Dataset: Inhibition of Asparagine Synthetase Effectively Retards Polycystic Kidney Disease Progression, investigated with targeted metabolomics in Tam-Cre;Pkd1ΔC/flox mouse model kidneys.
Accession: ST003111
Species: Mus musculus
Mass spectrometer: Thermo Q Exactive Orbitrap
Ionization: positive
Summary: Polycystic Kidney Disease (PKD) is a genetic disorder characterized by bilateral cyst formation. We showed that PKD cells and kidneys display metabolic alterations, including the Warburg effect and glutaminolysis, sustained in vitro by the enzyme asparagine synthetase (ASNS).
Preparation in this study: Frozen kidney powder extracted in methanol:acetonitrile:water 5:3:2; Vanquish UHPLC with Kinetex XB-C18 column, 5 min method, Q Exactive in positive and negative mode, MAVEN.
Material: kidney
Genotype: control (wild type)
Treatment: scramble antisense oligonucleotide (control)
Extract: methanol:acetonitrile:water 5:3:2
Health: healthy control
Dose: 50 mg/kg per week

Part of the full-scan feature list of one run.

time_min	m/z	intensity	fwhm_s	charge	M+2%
1.94	114.017	1.2e5	8	-	-
1.94	165.991	1.0e5	10	-	-
1.94	215.128	9.9e4	5	-	-
1.94	273.097	8.7e4	12	-	-
1.94	143.959	7.2e4	11	-	-
1.95	327.217	3.1e5	2	-	-
1.95	110.519	2.4e5	11	-	-
1.95	89.008	1.6e5	11	-	-
1.95	242.175	1.2e5	1	-	-
1.95	251.164	8.9e4	9	-	-
1.95	292.158	8.6e4	1	-	-
1.95	650.403	2.1e5	3	-	-
1.95	211.169	1.8e5	2	-	-
1.95	454.329	1.3e5	1	-	-
1.95	105.520	1.1e5	4	-	-
1.96	184.986	7.9e5	11	-	-
1.96	109.522	4.6e5	12	-	-
1.96	214.144	3.6e5	2	-	-
1.96	400.764	2.6e5	6	-	-
1.96	141.983	1.8e5	10	-	-
1.96	268.063	1.1e5	2	-	-
1.96	415.202	9.9e4	1	-	-
1.96	111.081	9.4e4	5	-	-
1.96	183.078	7.2e5	1	-	-
1.96	232.137	6.8e5	2	-	-
1.96	342.264	4.0e5	2	1	-
1.96	386.290	3.9e5	2	1	-
1.96	112.520	3.2e5	5	-	-
1.96	119.014	2.2e5	16	-	-
1.96	248.128	2.1e5	2	-	-
1.96	202.144	1.7e5	2	-	-
1.96	271.274	1.6e5	1	-	-
1.96	408.258	1.5e5	9	-	-
1.96	335.199	9.4e4	10	-	-
1.96	129.127	8.3e4	2	-	-
1.96	393.740	7.7e4	4	-	-
1.96	377.729	7.2e4	4	-	-
1.97	216.196	3.4e5	1	-	-
1.97	361.201	2.9e5	3	1	-
1.97	273.076	2.5e5	2	-	-
1.97	570.356	1.7e5	2	-	-
1.97	302.215	1.3e5	1	-	-
1.97	143.107	1.2e5	2	-	-
1.97	459.031	1.2e5	4	-	-
1.97	401.761	1.0e5	8	-	-
1.97	290.269	1.7e6	1	1	-
1.97	240.232	4.5e5	1	-	-
1.97	316.285	2.4e5	1	-	-
1.97	655.277	1.9e5	2	-	-
1.97	318.300	1.7e5	1	-	-
1.97	130.050	1.7e5	2	-	-
1.97	418.004	1.0e5	2	-	-
1.97	332.153	9.6e4	2	-	-
1.97	411.758	8.5e4	6	-	-
1.97	416.264	8.3e4	6	-	-
1.97	114.066	7.9e4	4	-	-
1.98	328.142	6.6e5	2	2	-
1.98	482.324	3.5e5	3	1	-
1.98	285.290	3.2e5	2	-	-
1.98	200.165	2.5e5	2	-	-
1.98	130.522	2.4e5	14	-	-
1.98	270.611	2.0e5	1	-	-
1.98	431.756	1.8e5	10	-	-
1.98	353.033	1.3e5	4	-	-
1.98	424.759	1.1e5	8	-	-
1.98	178.991	9.0e4	12	-	-
1.98	508.340	9.0e4	2	-	-
1.98	112.967	8.8e4	9	-	-
1.98	742.502	7.9e4	3	-	-
1.98	186.222	9.7e5	2	1	-
1.98	266.173	5.2e5	1	-	-
1.98	538.387	3.3e5	5	-	-
1.98	407.756	2.9e5	9	-	-
1.98	367.269	1.7e5	2	-	-
1.98	84.510	1.5e5	4	-	-
1.98	415.233	1.3e5	2	-	-
1.98	198.185	8.9e4	2	-	-
1.98	241.180	7.4e4	5	-	-
1.98	405.285	8.1e5	2	1	-
1.98	272.258	5.7e5	1	-	-
1.98	432.764	4.4e5	9	-	-
1.98	351.017	3.8e5	4	1	-
1.98	526.293	3.4e5	2	1	-
1.98	151.112	3.4e5	3	-	-
1.98	186.981	3.2e5	11	-	-
1.98	90.008	3.0e5	3	-	-
1.98	315.134	2.6e5	1	-	-
1.98	412.306	2.2e5	1	-	-
1.98	389.251	2.1e5	1	-	-
1.98	384.296	2.0e5	2	-	-
1.98	207.124	2.0e5	2	-	-
1.98	415.763	1.9e5	6	-	-
1.98	271.060	1.8e5	2	-	-
1.98	135.081	1.4e5	1	-	-
1.98	369.264	1.4e5	2	-	-
1.98	436.766	1.4e5	10	2	-
1.98	516.299	1.3e5	2	-	-
1.98	216.159	9.8e4	1	-	-
1.98	553.406	9.2e4	9	-	-
1.98	362.217	8.3e4	1	-	-
